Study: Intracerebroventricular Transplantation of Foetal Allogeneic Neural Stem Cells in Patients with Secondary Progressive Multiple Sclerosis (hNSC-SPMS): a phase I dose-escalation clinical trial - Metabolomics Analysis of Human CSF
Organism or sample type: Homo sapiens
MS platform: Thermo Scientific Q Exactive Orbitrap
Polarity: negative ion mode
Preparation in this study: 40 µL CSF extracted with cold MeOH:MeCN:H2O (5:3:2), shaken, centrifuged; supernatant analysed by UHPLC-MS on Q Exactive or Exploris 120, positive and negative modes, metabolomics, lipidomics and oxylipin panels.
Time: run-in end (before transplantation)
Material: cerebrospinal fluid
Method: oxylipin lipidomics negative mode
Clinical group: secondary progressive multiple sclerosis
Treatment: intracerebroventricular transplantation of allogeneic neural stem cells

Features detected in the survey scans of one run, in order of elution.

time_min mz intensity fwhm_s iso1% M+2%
1.19 297.9012 3.5e4 30 - -
1.19 170.8701 2.6e4 10 - -
1.20 261.9144 2.9e4 80 - -
1.20 241.0696 2.9e4 11 - -
1.20 179.8413 2.3e4 5 - -
1.20 215.1287 2.1e4 6 - -
1.21 179.0931 3.6e4 68 - -
1.21 171.9461 2.4e4 10 - -
1.21 223.9177 2.0e4 3 - -
1.22 225.0075 1.7e5 7 - -
1.22 152.8941 2.6e4 41 - -
1.22 141.0296 2.3e4 9 - -
1.22 199.1084 2.0e4 3 - -
1.22 187.0138 3.4e4 11 - -
1.22 226.0069 2.7e4 4 - -
1.22 125.8990 2.3e4 3 - -
1.23 246.0385 2.4e4 4 - -
1.23 108.0555 2.3e4 18 - -
1.23 263.1518 2.2e4 3 - -
1.24 178.0504 2.1e5 6 - -
1.24 134.0602 3.5e4 9 - -
1.24 176.9979 2.9e4 53 - -
1.24 197.0427 5.8e4 11 - -
1.24 258.9162 2.1e4 17 - -
1.25 130.0580 5.8e4 12 - -
1.25 586.9824 2.4e4 16 - -
1.25 435.0827 1.9e4 4 - -
1.25 105.9346 1.9e4 4 - -
1.25 241.1195 4.7e4 63 - -
1.26 152.9777 6.0e4 69 - -
1.26 215.8684 2.8e4 14 - -
1.26 179.0708 2.3e4 28 - -
1.26 117.0447 2.2e4 18 - -
1.27 166.0865 3.2e4 143 - -
1.27 161.8490 2.2e4 7 - -
1.27 200.0935 2.1e4 4 - -
1.27 363.8905 2.0e4 4 - -
1.27 154.9953 1.9e4 6 - -
1.27 174.0769 1.9e4 4 - -
1.28 209.1292 3.0e4 37 - -
1.28 180.1137 2.8e4 7 - -
1.28 180.9167 2.3e4 8 - -
1.28 154.9179 2.2e4 8 - -
1.28 237.9151 2.0e4 3 - -
1.28 365.8884 2.9e4 27 - -
1.28 743.1408 2.1e4 6 - -
1.29 146.9225 6.9e4 21 - -
1.29 179.8412 2.2e4 8 - -
1.29 166.9098 2.1e4 6 - -
1.29 254.9267 2.1e4 6 - -
1.29 210.9499 2.1e4 9 - -
1.29 122.0600 1.9e4 4 - -
1.30 118.0498 6.1e4 63 - -
1.30 139.0867 3.2e4 65 - -
1.30 204.9932 2.7e4 26 - -
1.30 177.8442 2.5e4 16 - -
1.30 226.0240 2.4e4 13 - -
1.30 246.1251 2.0e4 4 - -
1.31 596.0107 3.7e4 62 - -
1.31 346.8802 2.3e4 4 - -
1.32 209.8334 2.3e4 7 - -
1.32 217.9517 1.9e4 3 - -
1.32 186.1130 1.3e5 6 - -
1.32 131.0703 1.2e5 34 - -
1.32 146.9224 7.3e4 4 - -
1.32 159.8930 6.2e4 150 - -
1.32 217.8656 2.2e4 13 - -
1.32 369.9608 2.1e4 4 - -
1.32 223.9178 2.0e4 7 - -
1.32 186.8992 2.0e4 9 - -
1.33 248.1407 3.3e4 65 - -
1.33 606.0390 1.9e4 5 - -
1.34 175.0871 2.0e4 4 - -
1.35 197.9020 4.5e4 58 - -
1.35 117.0447 2.6e4 3 - -
1.35 180.9122 2.4e4 27 - -
1.35 218.9470 2.3e4 12 - -
1.35 216.9670 2.2e4 10 - -
1.36 124.0393 6.0e4 68 - -
1.36 154.0977 4.4e4 67 - -
1.36 180.1137 2.1e4 4 - -
1.36 183.1021 2.1e4 10 - -
1.36 251.1152 2.0e4 2 - -
1.36 152.9037 3.4e4 48 - -
1.36 132.0656 2.8e4 40 - -
1.36 155.8925 2.0e4 4 - -
1.37 225.8972 4.1e4 62 - -
1.37 196.8847 2.6e4 47 - -
1.37 128.8770 2.0e4 2 - -
1.37 239.1402 2.0e4 6 - -
1.38 178.9772 2.0e5 69 - -
1.38 233.9467 6.2e4 77 - -
1.38 303.9891 5.7e4 38 - -
1.38 229.8742 2.9e4 67 - -
1.38 250.1562 2.1e4 8 - -
1.38 163.8461 2.0e4 5 - -
1.38 231.0889 2.0e4 8 - -
1.38 104.0421 1.9e4 3 - -
1.38 146.9224 6.6e4 5 - -
1.38 236.1405 4.8e4 68 - -
1.38 150.9820 4.4e4 47 - -
1.38 258.9789 2.8e4 37 - -
1.38 229.1444 2.5e4 39 - -
1.38 266.1515 2.0e4 10 - -
1.39 207.9309 2.3e5 62 - -
1.39 235.9261 2.1e5 67 - -
1.39 102.9475 8.0e4 70 - -
1.39 114.9351 4.9e4 62 - -
1.39 196.8942 3.9e4 76 - -
1.39 189.0076 3.1e4 24 - -
1.39 225.0014 2.1e4 9 - -
1.39 215.1287 2.1e4 15 - -
1.39 108.0555 2.0e4 3 - -
1.39 731.1782 1.9e4 3 - -
1.40 146.9377 2.3e5 70 - -
1.40 190.9280 1.8e5 71 - -
1.40 307.8563 6.8e4 45 - -
1.40 352.8544 3.3e4 39 - -
1.40 187.9412 2.2e4 12 - -
1.40 105.9346 2.0e4 11 - -
1.41 144.9584 6.0e4 115 - -
1.41 206.9724 5.8e4 56 - -
1.41 156.0770 2.1e4 9 - -
1.42 346.8801 2.3e4 2 - -
1.42 207.1136 3.4e4 70 - -
1.42 140.0819 3.1e4 64 - -
1.42 271.2283 2.3e4 25 - -
1.43 128.0706 3.1e4 78 - -
1.43 205.0980 2.6e4 40 - -
1.43 216.8535 2.1e4 7 - -
1.43 283.9299 1.9e4 2 - -
1.44 193.0978 4.0e4 66 - -
1.44 225.1243 3.2e4 63 - -
1.44 184.0973 3.1e4 74 - -
1.44 127.0866 2.1e5 65 - -
1.44 153.1025 7.6e4 72 - -
1.44 222.1247 4.5e4 68 - -
1.44 136.0394 3.0e4 107 - -
1.44 209.0666 2.3e4 9 - -
1.44 237.1246 2.1e4 3 - -
1.44 246.1251 2.0e4 5 - -
1.45 223.1087 2.5e4 41 - -
1.45 134.9869 2.5e4 26 - -
1.46 181.0977 7.7e4 74 - -
1.46 211.1086 3.1e4 51 - -
1.46 170.0816 2.6e4 35 - -
1.46 213.1242 2.3e4 31 - -
1.46 196.1087 6.0e4 64 - -
1.46 311.1408 2.4e4 4 - -
1.46 207.1248 2.0e4 6 - -
1.46 606.0388 2.0e4 5 - -
1.47 108.0443 6.6e4 72 - -
1.47 172.0972 3.0e4 30 - -
1.47 150.0551 2.8e4 89 - -
1.47 187.9412 2.1e4 5 - -
1.47 175.0870 2.1e4 24 - -
1.48 137.0710 2.0e5 72 - -
1.48 146.9225 7.8e4 13 - -
1.48 183.1133 5.5e4 72 - -
1.48 293.8825 3.6e4 6 - -
1.48 146.9603 1.7e5 86 - -
1.48 143.0453 1.1e5 77 - -
1.48 403.9723 5.1e4 5 - -
1.48 234.1248 3.8e4 65 - -
1.48 479.9706 3.2e4 3 - -
1.48 284.9557 2.5e4 3 - -
1.48 345.9404 2.2e4 3 - -
1.49 213.0254 1.4e5 6 - -
1.49 329.9536 1.2e5 6 - -
1.49 312.9511 1.2e5 5 - -
1.49 327.8622 5.9e4 6 - -
1.49 355.9692 4.7e4 6 - -
1.49 315.9490 3.4e4 5 - -
1.49 146.0239 3.2e4 9 - -
1.49 347.9197 3.0e4 4 - -
1.49 328.9951 2.9e4 5 - -
1.49 152.0708 2.7e4 69 - -
1.49 339.8877 2.4e4 2 - -
1.49 180.9234 2.3e4 6 - -
1.49 136.8622 2.1e4 4 - -
1.49 155.8925 2.0e4 6 - -
1.50 357.9486 7.2e4 5 - -
1.50 329.8592 6.1e4 6 - -
1.50 302.9959 4.0e4 6 - -
1.50 331.8559 2.4e4 3 - -
1.50 311.9431 1.5e5 6 - -
1.50 411.9591 1.3e5 5 18 -
1.50 167.0195 7.3e4 6 - -
1.50 169.0975 7.1e4 70 - -
1.50 291.8850 6.7e4 8 - -
1.50 301.9142 5.4e4 6 - -
1.50 300.9997 4.2e4 6 - -
1.50 283.9480 3.6e4 5 - -
1.50 337.8910 3.1e4 5 - -
1.50 303.9115 2.5e4 3 - -
1.50 252.1356 2.5e4 28 - -
1.50 302.9221 2.4e4 3 - -
1.50 237.1358 2.3e4 5 - -
1.50 301.9585 2.2e4 2 - -
1.50 114.0742 2.1e4 35 - -
1.50 186.8992 2.1e4 6 - -
1.51 255.9529 3.8e4 6 - -
1.51 216.9671 2.1e4 10 - -
1.52 125.8983 2.3e4 8 - -
1.52 273.1360 2.0e4 4 - -
1.52 263.1519 1.9e4 2 - -
1.53 165.0662 9.6e4 67 - -
1.53 161.0713 4.0e4 66 - -
1.54 126.0550 1.6e5 74 - -
1.54 132.9224 7.4e4 76 - -
1.54 179.0820 6.9e4 67 - -
1.54 188.9487 5.9e4 121 - -
1.55 149.0711 1.5e5 71 - -
1.55 242.0559 2.0e4 5 - -
1.56 190.9492 2.2e4 22 - -
1.56 126.8799 1.9e4 6 - -
1.56 226.0240 2.2e4 12 - -
1.57 151.0868 5.7e4 69 - -
1.58 241.8922 2.9e4 39 - -
1.58 202.9645 2.7e4 42 - -
1.59 122.0237 2.7e4 44 - -
1.59 131.0432 2.2e4 12 - -
1.59 217.0727 2.1e4 4 - -
1.60 155.0818 1.5e5 72 - -
1.60 169.0612 4.7e4 65 - -
1.60 224.1039 3.7e4 32 - -
1.60 218.9470 2.7e4 16 - -
1.60 320.8867 2.5e4 39 - -
1.60 166.0978 1.0e5 64 - -
1.60 147.0555 6.9e4 69 - -
1.60 112.0392 6.8e4 105 - -
1.60 235.1201 5.4e4 65 - -
1.60 255.1353 3.6e4 62 - -
1.60 123.9454 3.3e4 55 - -
1.61 197.0928 5.7e4 69 - -
1.61 168.1135 5.3e4 62 - -
1.61 170.0928 4.5e4 65 - -
1.61 236.1042 4.2e4 64 - -
1.61 182.0817 4.0e4 85 - -
1.61 297.9011 2.8e4 25 - -
1.61 198.9360 2.6e4 49 - -
1.61 177.1027 2.2e4 18 - -
1.61 227.9126 2.2e4 4 - -
1.61 186.8992 2.2e4 4 - -
1.61 205.9357 2.1e4 3 - -
1.61 266.1514 1.9e4 8 - -
1.62 224.0314 5.6e4 5 - -
1.62 223.1199 2.8e4 63 - -
1.62 661.9985 2.4e4 9 - -
1.62 215.1286 2.1e4 8 - -
1.62 743.1411 2.1e4 18 - -
1.62 447.0645 2.0e4 19 - -
1.62 586.9827 2.0e4 3 - -
1.62 105.9346 1.9e4 4 - -
1.62 660.0007 2.4e4 15 - -
1.63 145.9299 6.4e4 67 - -
1.63 171.0768 4.4e4 62 - -
1.63 146.0814 3.7e4 63 - -
1.63 278.8536 3.0e4 41 - -
1.63 122.0600 2.4e4 29 - -
1.64 141.0660 9.8e4 71 - -
1.64 210.1245 3.2e4 69 - -
1.64 209.0929 3.2e4 60 - -
1.64 207.9493 2.0e4 3 - -
1.64 129.0659 3.9e4 56 - -
1.64 263.1154 2.7e4 14 - -
1.64 116.0342 2.4e4 33 - -
1.65 179.9357 1.2e5 60 - -
1.65 152.0820 3.9e4 68 - -
1.65 201.0878 2.0e4 8 - -
1.65 182.8961 2.0e4 2 - -
1.65 199.0623 1.9e4 2 - -
1.66 105.0446 7.3e4 70 - -
1.66 163.9406 2.2e4 21 - -
1.66 129.0295 2.0e4 18 - -
1.66 257.1041 1.9e4 5 - -
1.67 123.0553 2.2e5 74 - -
1.67 143.0816 3.8e4 56 - -
1.67 150.0300 3.1e4 28 - -
1.67 285.9274 2.2e4 16 - -
1.67 118.9316 1.9e4 4 - -
1.67 208.1089 7.9e4 64 - -
1.67 188.0098 3.2e4 10 - -
1.67 181.0613 2.4e4 32 - -
1.68 222.0884 4.0e4 64 - -
1.68 212.1039 3.4e4 58 - -
1.68 141.0296 3.3e4 36 - -
1.68 185.0926 3.2e4 60 - -
1.68 209.1042 3.0e4 58 - -
1.68 258.1361 2.4e4 9 - -
1.68 266.1514 2.2e4 6 - -
1.68 606.0385 2.1e4 7 - -
1.68 135.0190 2.1e4 9 - -
1.68 237.1245 2.1e4 3 - -
1.69 167.0819 1.0e5 70 - -
1.69 202.1081 3.1e4 65 - -
1.69 168.0659 2.4e4 61 - -
1.69 117.0447 2.4e4 35 - -
1.69 156.0770 2.1e4 9 - -
1.69 365.8881 1.9e4 4 - -
1.70 125.0709 2.1e5 65 - -
1.70 157.0611 4.1e4 62 - -
1.70 198.0881 4.0e4 65 - -
1.70 249.1358 3.2e4 62 - -
1.70 195.0883 2.5e4 24 - -
1.70 158.0352 2.4e4 20 - -
1.70 283.2646 2.2e4 19 - -
1.70 168.0771 7.4e4 66 - -
1.70 204.0776 3.4e4 63 - -
1.70 309.8568 3.2e4 57 - -
1.70 256.1305 2.6e4 34 - -
1.70 238.1198 2.6e4 18 - -
1.70 217.0727 2.1e4 13 - -
1.71 138.0551 1.3e5 68 - -
1.71 146.9224 7.5e4 4 - -
1.71 183.0770 6.8e4 69 - -
1.71 181.8969 5.0e4 70 - -
1.71 151.0392 4.0e4 11 - -
1.71 232.1092 3.2e4 64 - -
1.71 104.0421 2.7e4 28 - -
1.71 199.1084 2.3e4 28 - -
1.71 105.9346 1.9e4 3 - -
1.71 190.9493 1.9e4 2 - -
1.72 183.9124 5.4e4 52 - -
1.72 245.9834 2.8e4 60 - -
1.72 150.9147 2.4e4 35 - -
1.72 220.1090 6.9e4 66 - -
1.72 310.8547 4.2e4 49 - -
1.72 207.9493 2.3e4 4 - -
1.72 661.9980 2.1e4 2 - -
1.72 136.0158 2.0e4 5 - -
1.73 119.0337 7.9e4 20 - -
1.73 191.0821 3.9e4 62 - -
1.73 186.0668 2.2e4 7 - -
1.73 218.0934 4.0e4 63 - -
1.73 127.0138 3.3e4 121 - -
1.73 163.0506 2.9e4 21 - -
1.73 237.0993 2.6e4 33 - -
1.73 226.0240 2.3e4 4 - -
1.74 176.0823 1.1e5 69 - -
1.74 135.0554 8.4e4 68 - -
1.74 182.0929 8.4e4 67 - -
1.74 239.9031 8.2e4 64 - -
1.74 177.0664 3.5e4 65 - -
1.74 138.0298 3.0e4 30 - -
1.74 166.9098 2.4e4 17 - -
1.74 237.1358 2.0e4 3 - -
1.75 206.0932 9.7e4 64 - -
1.75 146.9223 7.6e4 2 - -
1.75 192.1138 4.1e4 66 - -
1.75 260.1156 3.0e4 23 - -
1.75 205.0728 3.0e4 34 - -
1.75 149.0348 2.9e4 28 - -
1.75 199.8046 2.5e4 18 - -
1.75 210.0882 3.7e4 62 - -
1.75 250.1199 2.5e4 15 - -
1.75 196.0723 2.5e4 20 - -
1.76 267.0725 2.1e4 5 - -
1.77 194.0931 1.2e5 65 - -
1.77 111.0552 5.8e4 66 - -
1.77 247.1202 5.2e4 65 - -
1.77 207.0885 4.7e4 64 - -
1.77 190.0617 3.1e4 27 - -
1.77 136.8909 3.0e4 75 - -
1.77 108.0555 2.8e4 31 - -
1.77 112.9980 2.6e4 124 - -
1.77 181.0723 2.2e4 5 - -
1.78 253.9553 9.0e4 68 - -
1.78 195.0771 3.7e4 66 - -
1.78 120.0192 3.0e4 52 - -
1.78 172.0510 2.8e4 23 - -
1.78 199.0619 2.6e4 18 - -
1.78 191.9540 2.0e4 5 - -
1.79 164.0822 1.8e5 69 - -
1.79 281.9503 3.8e4 69 - -
1.79 231.0883 3.4e4 26 - -
1.79 191.0568 3.1e4 23 - -
1.79 137.0458 2.7e4 21 - -
1.79 251.1152 2.6e4 28 - -
1.79 252.1356 2.2e4 6 - -
1.79 180.1136 2.2e4 35 - -
1.79 286.1313 2.0e4 4 - -
1.79 199.1084 2.0e4 3 - -
1.79 299.9793 2.0e4 3 - -
1.79 122.0712 2.7e4 52 - -
1.79 246.0998 1.9e4 3 - -
1.79 133.0590 1.9e4 2 - -
1.80 218.1045 2.7e4 31 - -
1.81 235.9445 1.7e5 70 - -
1.81 203.0935 1.0e5 66 - -
1.81 202.0730 4.3e4 22 - -
1.81 174.0773 2.7e4 33 - -
1.81 242.0552 2.2e4 8 - -
1.81 164.9304 5.3e4 70 - -
1.81 158.0716 3.5e4 64 - -
1.81 228.0890 2.9e4 22 - -
1.82 146.9224 8.1e4 7 - -
1.82 176.0459 2.5e4 23 - -
1.83 159.0668 1.2e5 33 - -
1.83 193.1090 3.7e4 65 - -
